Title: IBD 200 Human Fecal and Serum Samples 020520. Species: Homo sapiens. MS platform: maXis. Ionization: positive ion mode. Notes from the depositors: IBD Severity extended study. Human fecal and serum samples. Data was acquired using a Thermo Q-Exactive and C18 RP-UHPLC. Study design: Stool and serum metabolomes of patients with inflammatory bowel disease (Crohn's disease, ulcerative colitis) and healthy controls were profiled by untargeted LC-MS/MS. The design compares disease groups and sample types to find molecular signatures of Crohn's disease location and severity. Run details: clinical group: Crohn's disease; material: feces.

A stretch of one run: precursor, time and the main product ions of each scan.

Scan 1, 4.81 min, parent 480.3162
117.0692 46
181.1027 57
182.0954 76
206.0695 66
211.1136 56
212.1166 43
238.1243 220
249.1098 51
268.1325 431
269.1351 84
301.1585 51
331.1565 66
359.1650 74
380.3317 516
381.3365 181
382.3452 999
383.3501 294
384.3520 53
398.3378 222
399.3520 108
400.3592 79
449.2047 70
478.2954 142
480.3138 133

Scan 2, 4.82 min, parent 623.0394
331.9532 63
351.9616 58
393.9715 149
413.9778 81
415.9741 86
455.9887 113
457.9834 68
475.9939 117
477.9886 264
540.0062 738
541.0115 98
558.0178 235
623.0316 999

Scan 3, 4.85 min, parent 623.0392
289.9444 45
291.9400 40
331.9541 64
351.9593 79
353.9567 46
393.9714 125
413.9758 93
415.9753 117
416.9583 43
455.9896 159
457.9857 47
475.9942 180
477.9892 387
478.9860 45
540.0060 849
541.0068 92
558.0159 276
623.0308 999

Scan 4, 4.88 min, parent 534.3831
121.0626 72
145.1052 65
147.1174 81
160.1159 74
165.0901 55
178.1240 70
211.1526 64
219.1348 59
281.2271 110
299.2349 172
317.2533 155
427.3209 140
456.3488 176
457.3510 89
465.2553 72
474.3574 999
475.3538 250
516.3709 84

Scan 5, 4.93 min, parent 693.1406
180.1018 68
261.0330 111
262.0354 51
301.0609 68
347.0704 999
348.0774 179
349.0641 62

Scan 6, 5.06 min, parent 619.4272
291.9391 45
331.9537 81
351.9590 74
353.9539 48
393.9726 114
413.9774 75
415.9715 119
416.9588 52
455.9903 128
457.9829 74
475.9940 159
477.9916 368
540.0055 999
541.0124 89
558.0162 371

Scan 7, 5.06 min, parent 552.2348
83.0841 52
91.0541 56
105.0711 58
124.0748 53
136.9216 54
180.0999 41
215.1802 52
238.0809 42
327.1475 49
395.2275 999
396.2243 307
399.1224 43
403.1145 60
407.1758 43
413.2344 784
414.2395 316
431.2479 162
432.2536 82
493.1921 941
494.1980 246
495.1968 90
511.2023 421
512.2168 59
549.4006 253
550.3932 91

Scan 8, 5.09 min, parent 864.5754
357.2776 88
374.3044 195
375.3095 47
392.3159 999
393.3193 282
410.3251 168
784.6068 44

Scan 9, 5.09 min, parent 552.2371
121.0980 76
147.1133 45
181.0826 59
219.0694 44
236.9697 49
317.1378 57
335.0468 59
357.2780 52
374.3022 104
392.3179 59
395.1809 53
395.2264 999
396.2247 149
397.2700 41
411.1987 71
413.2376 869
414.2406 272
415.2447 44
431.1471 43
431.2440 154
432.2502 80
493.1929 739
494.1972 281
495.1903 126
511.2014 341
512.2043 90

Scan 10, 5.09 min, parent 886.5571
229.1556 35
356.2689 40
357.2815 42
358.2805 33
374.3029 58
375.3107 37
392.3155 179
393.3215 34
397.2711 273
398.2664 58
410.3249 47
414.2983 503
415.2975 213
417.2650 29
432.3076 143
433.1871 30
433.3226 28
493.1951 73
511.2074 128
512.2097 60
512.2649 350
513.2684 143
514.2557 33
529.2115 103
530.2166 34
531.2260 28
592.3143 28
886.5484 999

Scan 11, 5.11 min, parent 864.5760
357.2809 100
374.3040 187
375.3148 55
392.3150 999
393.3209 217
410.3298 187
411.3254 58
766.5955 41
784.6075 48

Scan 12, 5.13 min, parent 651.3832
126.0907 52
166.0864 41
192.1010 155
194.1166 45
218.1167 53
234.1125 999
235.1148 118
236.1280 779
237.1331 146
357.1794 45
359.1949 323
360.1972 68
361.2122 176
362.2159 43
399.1902 70
400.1933 42
523.2654 50
524.2714 164
525.2778 72
649.3545 41

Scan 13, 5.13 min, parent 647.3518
166.0824 40
176.1117 88
192.1025 158
234.1122 999
235.1168 75
236.1280 750
237.1309 82
343.1687 43
344.1688 65
359.1971 291
360.1971 53
361.2111 183
381.1801 63
397.1761 125
399.1945 170
400.1870 50
490.1834 53
522.2612 186
523.2690 59
524.2721 266
526.2781 64
613.1204 61

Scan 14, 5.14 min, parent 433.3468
107.0837 108
109.1007 114
121.0972 69
135.0793 89
135.1190 70
147.1144 117
149.1309 97
161.1319 122
162.1142 75
163.1486 84
175.1498 110
187.1432 75
189.1652 78
195.1425 79
207.1363 94
215.1785 210
221.1546 139
237.1817 76
247.1712 128
261.1820 116
275.1960 70
357.2771 999
358.2816 282
359.2802 94
374.3047 606
375.3089 76
392.3185 124
414.3387 65

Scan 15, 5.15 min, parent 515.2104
142.9382 574
395.2561 999
396.2586 207
397.2609 68
417.2375 68

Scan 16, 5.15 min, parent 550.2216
123.0429 45
395.2233 105
411.2209 500
412.2219 173
413.2340 80
414.2446 53
429.2333 633
430.2339 152
447.2425 743
448.2469 225
449.2478 77
493.1951 119
509.1874 452
510.1934 169
511.1982 44
527.1985 999
528.2027 386
529.1953 236
531.1993 46
545.2012 237
546.2118 77

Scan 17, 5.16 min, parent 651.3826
166.0819 60
176.1074 59
192.1030 169
218.1171 182
234.1126 999
235.1121 100
236.1265 632
237.1264 133
251.1248 63
299.1745 69
343.1642 59
359.1926 409
360.2009 156
361.2109 251
395.2516 125
399.1946 57
401.2023 49
506.2528 46
524.2734 524
525.2745 109
526.2880 142
527.2114 62
553.1439 50
611.1320 46
649.3183 78
649.3686 75

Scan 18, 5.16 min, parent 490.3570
121.0623 49
121.1025 46
201.1663 49
215.1778 73
245.1555 46
255.2099 65
271.2059 73
273.2182 96
309.2562 294
310.2606 113
337.2540 111
338.2496 47
355.2613 413
356.2680 139
373.2705 70
383.2922 47
395.2562 999
396.2604 167
410.3086 50
412.3162 69
428.3159 98
429.3145 41
430.3341 124
431.3368 53
490.3564 45

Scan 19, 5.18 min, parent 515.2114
142.9382 510
162.1126 174
395.2559 999
396.2561 272
397.2685 72
417.2379 74
515.2079 60

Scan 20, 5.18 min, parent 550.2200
307.1491 50
309.2617 42
351.1801 42
355.2463 42
393.2163 44
395.2266 105
411.2219 424
412.2243 96
413.2343 120
429.2274 298
430.2371 149
447.2398 999
448.2466 308
449.2469 54
493.1902 45
509.1864 610
510.1962 137
511.2014 164
527.2006 752
528.1980 217
529.2010 95
545.2083 228
546.2059 54
547.2102 45

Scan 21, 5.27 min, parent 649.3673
124.0762 54
180.1020 58
192.1010 211
216.0994 97
218.1182 158
234.1131 999
235.1141 214
236.1291 307
237.1298 45
315.1700 40
341.1884 50
343.1661 59
344.1731 63
359.1982 140
360.2020 80
361.2148 72
381.1856 75
399.1867 42
524.2751 48

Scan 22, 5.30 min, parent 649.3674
193.1066 111
209.0836 67
218.1166 155
219.1170 73
234.1127 999
235.1106 137
236.1270 247
317.1835 106
343.1689 100
359.1957 321
360.2033 75
381.1917 55
399.1836 84
461.3181 70
462.3145 78
509.2862 66
532.2073 52
591.3133 65
605.3004 52
647.3022 98

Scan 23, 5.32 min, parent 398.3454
133.1016 53
180.0998 49
199.1389 52
398.3422 999

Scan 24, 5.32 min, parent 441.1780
95.0855 54
107.0847 40
118.0633 54
123.1146 45
137.0948 74
143.0864 51
161.1307 50
196.1118 358
197.1282 79
199.1443 50
200.1494 48
224.1060 66
252.1382 999
253.1405 241
255.2154 53
295.1587 43
385.3137 54
396.1853 40

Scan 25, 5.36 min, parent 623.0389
329.9547 41
331.9531 60
333.9503 41
351.9617 43
393.9709 159
413.9774 91
415.9722 121
455.9882 132
475.9942 142
477.9892 272
540.0063 796
541.0098 130
558.0154 271
623.0317 999

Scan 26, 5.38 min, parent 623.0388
287.9499 49
290.9277 40
291.9369 44
331.9538 66
351.9606 70
393.9713 173
413.9783 71
415.9711 109
455.9875 161
457.9797 43
475.9938 177
477.9908 388
540.0074 767
541.0100 92
558.0163 257
623.0322 999

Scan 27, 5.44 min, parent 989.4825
142.9379 49
357.2818 46
397.2700 243
398.2736 142
517.2214 999
518.2241 212
519.2217 70
535.2329 138
886.4970 41
887.4924 124
888.5033 43
891.5002 63
909.5121 300
910.5224 132
911.5191 94

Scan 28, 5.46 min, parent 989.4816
142.9390 59
397.2692 249
398.2739 144
517.2197 999
518.2261 247
519.2204 101
535.2318 140
536.2365 85
793.5444 42
887.4937 117
888.4834 53
891.5112 44
909.5107 327
910.5182 206
911.5095 42

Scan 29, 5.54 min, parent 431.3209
123.0398 41
147.1166 54
153.0694 93
157.1020 41
159.1171 49
165.0881 40
173.1311 44
178.0767 160
179.0855 60
180.0803 351
185.1350 55
187.1447 41
190.0650 450
191.0786 53
192.0697 133
193.1240 43
205.0746 69
206.0839 200
207.0913 999
208.0923 150
227.1759 59
235.0967 559
236.0995 71
289.1336 102
291.1528 55
379.1891 42

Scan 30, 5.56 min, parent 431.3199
107.0862 41
140.0489 60
153.0674 58
178.0759 118
179.0789 43
180.0799 258
181.0804 42
190.0661 293
191.0734 61
192.0709 70
205.0756 60
206.0854 181
207.0913 999
208.0752 58
208.0961 140
228.0811 42
230.0914 51
235.0983 376
289.1319 171

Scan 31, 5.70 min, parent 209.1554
115.0546 169
127.0513 64
140.0488 272
141.0574 88
151.0548 143
152.0610 933
153.0671 512
154.0719 143
155.0649 66
163.0535 315
164.0556 277
165.0668 262
166.0643 97
169.0629 87
177.0597 229
178.0646 402
179.0703 290
180.0797 505
181.0827 173
188.0471 78
189.0583 230
190.0642 976
191.0680 361
192.0683 333
193.0679 69
205.0747 999
206.0826 302
207.0905 335

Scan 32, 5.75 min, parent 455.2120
178.0774 60
179.0850 143
207.0913 580
208.0947 61
224.1255 57
229.0737 97
235.0974 154
271.1331 135
285.1359 114
291.1485 84
300.1469 999
301.1504 112
306.1706 95
328.1534 466
329.1556 55
346.1521 89
401.1951 86
415.1989 62
430.2098 292
431.2144 41

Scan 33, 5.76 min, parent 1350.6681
458.2164 200
459.2168 55
480.1978 999
481.2009 281
915.4258 394
916.4288 202
917.4319 59

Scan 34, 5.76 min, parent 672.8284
207.0922 442
235.0976 999
236.1031 153
291.1486 889
292.1508 248
306.1711 747
307.1717 226
352.1750 264
362.2198 378
363.2204 61
408.2314 270
409.2301 115
418.2232 502
419.2260 167
436.2294 284
437.2388 125
446.1766 84
455.2071 264
455.7096 117
458.2148 316
459.2162 180
460.2181 60
464.1811 128
474.1839 299
492.1944 414
493.1946 225
530.2318 118
626.1292 59

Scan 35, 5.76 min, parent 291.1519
152.0615 265
153.0686 290
164.0620 64
165.0676 552
166.0679 128
167.0817 128
169.0627 49
177.0590 81
178.0650 131
179.0718 268
180.0804 999
181.0647 222
182.0661 76
190.0635 175
191.0725 165
192.0809 469
193.0861 390
194.0958 186
195.0792 122
206.0900 46
207.0919 93
208.0762 577
209.0779 46
209.1063 97
210.0912 228
221.1061 44
234.0764 56
291.1481 93

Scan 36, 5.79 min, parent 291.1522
151.0525 72
152.0620 247
153.0697 174
154.0718 49
165.0701 339
166.0702 131
167.0700 74
177.0583 74
178.0652 200
179.0774 116
180.0804 999
181.0821 209
190.0647 136
191.0721 57
192.0789 411
193.0869 386
194.0961 234
195.0799 73
207.0848 52
208.0744 618
209.0757 73
209.1053 202
210.0906 142
235.0853 150
247.0836 61

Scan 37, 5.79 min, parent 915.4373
452.1905 134
458.2180 195
459.2205 95
480.1967 999
481.2030 253

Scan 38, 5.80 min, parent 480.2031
105.0722 45
131.0068 96
133.1002 45
164.0600 61
178.0779 47
179.0834 73
192.0791 83
206.0836 56
207.0919 352
208.0903 45
229.1585 49
235.0953 132
244.0988 41
246.1080 156
263.1284 41
291.1489 101
352.1352 50
408.2172 43
423.1785 999
424.1814 444
425.1827 73
435.2575 54
437.1787 227
438.1884 69
452.1908 393
453.1957 163

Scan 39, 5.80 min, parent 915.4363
418.2217 44
452.1908 128
453.1943 47
458.2141 240
459.2221 72
480.1989 999
481.1998 258

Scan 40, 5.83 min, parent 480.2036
135.0819 45
143.0928 41
178.1200 60
179.0654 51
180.0842 105
190.0625 54
192.0786 48
193.0807 58
207.0934 205
208.0960 94
235.0925 142
246.1097 97
252.0618 46
253.1045 53
291.1483 51
350.1217 42
352.1420 44
368.8138 41
423.1791 999
424.1823 261
425.1786 92
437.1837 160
452.1944 225
453.1934 97

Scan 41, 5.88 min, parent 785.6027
337.2513 51
339.2698 92
355.2594 73
357.2790 999
358.2823 235
373.2741 71
375.2923 137

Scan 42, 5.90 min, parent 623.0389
287.9444 57
331.9541 88
353.9568 87
373.9643 40
393.9689 188
395.9676 40
413.9790 107
415.9719 101
416.9601 40
455.9864 158
457.9810 57
475.9927 215
477.9905 368
540.0057 930
541.0105 131
558.0160 324
559.0214 66
623.0306 999

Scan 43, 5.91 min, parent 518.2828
123.0428 48
138.0661 42
159.1151 43
191.1076 46
249.1586 40
395.2247 346
396.2276 100
413.2363 999
413.3114 44
414.2372 269
431.2473 812
432.2502 311
433.2617 46
449.2555 460
450.2590 243
467.2687 346
468.2738 73
469.2669 46
477.2497 100
495.2574 83
515.3281 52
515.3725 58

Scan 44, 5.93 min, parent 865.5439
373.2769 51
413.2654 122
414.2786 67
435.2472 623
436.2518 224
471.2263 999
472.2277 474
473.2241 498
474.2226 110
475.2305 68
819.5061 44
821.5208 112
822.5303 58
823.5439 49
825.5201 61

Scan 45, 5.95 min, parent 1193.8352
413.2663 984
414.2701 254
803.5443 999
804.5469 544
805.5493 167

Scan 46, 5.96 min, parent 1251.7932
471.2255 999
472.2287 236
473.2239 290
474.2245 62
803.5446 41
804.5455 46
825.5248 276
826.5298 119
861.5010 486
862.5054 273
863.5005 228
864.5031 94

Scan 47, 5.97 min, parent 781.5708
309.2578 291
310.2597 81
337.2528 118
355.2632 541
356.2660 140
373.2733 999
374.2756 259
391.2845 593
392.2875 165

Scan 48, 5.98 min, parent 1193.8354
413.2684 999
414.2734 308
415.2747 46
803.5397 868
804.5436 463
805.5426 188
806.5496 49

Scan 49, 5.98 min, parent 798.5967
355.2654 45
373.2726 80
391.2840 122
413.2649 999
414.2712 125

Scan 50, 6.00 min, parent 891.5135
142.9386 999
413.2684 132
414.2726 52
415.2907 50
435.2545 50
453.2581 55
495.2088 95
499.2904 45
501.2233 749
502.2278 247
503.2218 77
513.2148 53
529.1985 60
533.2134 90
545.1987 80
547.2153 154
793.5667 44
847.5070 55
891.5014 461

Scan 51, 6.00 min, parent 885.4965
142.9388 287
253.1134 42
301.1522 42
396.1802 50
413.2794 71
415.2772 45
467.2273 44
478.7069 50
498.2489 82
501.2261 210
527.2014 598
528.2018 142
529.2099 121
545.2081 999
546.2136 254
547.2170 210
563.2130 95
882.4391 42
885.4906 166
